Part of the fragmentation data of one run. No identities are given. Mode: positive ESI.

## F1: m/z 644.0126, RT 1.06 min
strong (>30%): 644.014
medium (5-30%): 602.025 572.734 531.785 513.857 512.861 501.767 494.251 412.295 392.363

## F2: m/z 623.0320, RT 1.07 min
strong (>30%): 623.034 540.007
medium (5-30%): 558.014 477.991 475.993 455.990 415.972 393.970 331.955 289.944

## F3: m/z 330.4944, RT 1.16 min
strong (>30%): 263.905 245.896
medium (5-30%): 299.907 281.922 272.888 264.907 260.917 237.881 227.883 209.877

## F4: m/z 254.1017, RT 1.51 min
strong (>30%): 234.955 198.933
medium (5-30%): 239.908 236.957 218.944 217.939 216.939 208.935 180.919 177.906

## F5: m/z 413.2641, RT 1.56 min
strong (>30%): 413.260 370.882 368.883 334.867 332.877 314.850 306.170
medium (5-30%): 360.184 354.871 305.379

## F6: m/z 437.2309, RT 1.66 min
strong (>30%): 437.235 331.214
medium (5-30%): 384.824 378.875 368.889 360.866 350.884 336.880 314.855 305.847

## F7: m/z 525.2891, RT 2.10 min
strong (>30%): 525.285
medium (5-30%): 523.248 492.849 467.719 443.461 384.461 332.385 310.176 272.875 208.097

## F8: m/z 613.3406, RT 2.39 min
strong (>30%): 613.339
medium (5-30%): 550.064 501.786 466.851 432.310 420.503 412.839 409.852 377.110 362.838

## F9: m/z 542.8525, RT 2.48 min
strong (>30%): 446.861 430.851 428.855 410.846 392.842 317.130 314.860
medium (5-30%): 541.220 344.368 312.144

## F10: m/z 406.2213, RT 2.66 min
strong (>30%): 404.224 403.211 389.049 374.872 369.890 302.312 273.844 230.935 221.929 212.925

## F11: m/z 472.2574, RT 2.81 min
strong (>30%): 472.257 412.887 394.858
medium (5-30%): 431.845 430.883 414.855 405.143 402.670 308.360 230.925

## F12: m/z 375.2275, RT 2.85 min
strong (>30%): 372.903 356.886 354.894 346.877 334.923 318.861 272.901 247.920
medium (5-30%): 255.871 254.848

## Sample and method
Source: Cyanobacteria
Mass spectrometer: microTOF LC
Preparation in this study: Crude extracts and 75% and 100% MeOH fractions after C8 chromatography; analysed by LC-MS on a microTOF LC instrument.
Sample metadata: method: microTOF LC; setting: freshwater; material: culture extract
Title: Freshwater Cyanobacteria Crudes and Fractions University of Hawaii at Manoa
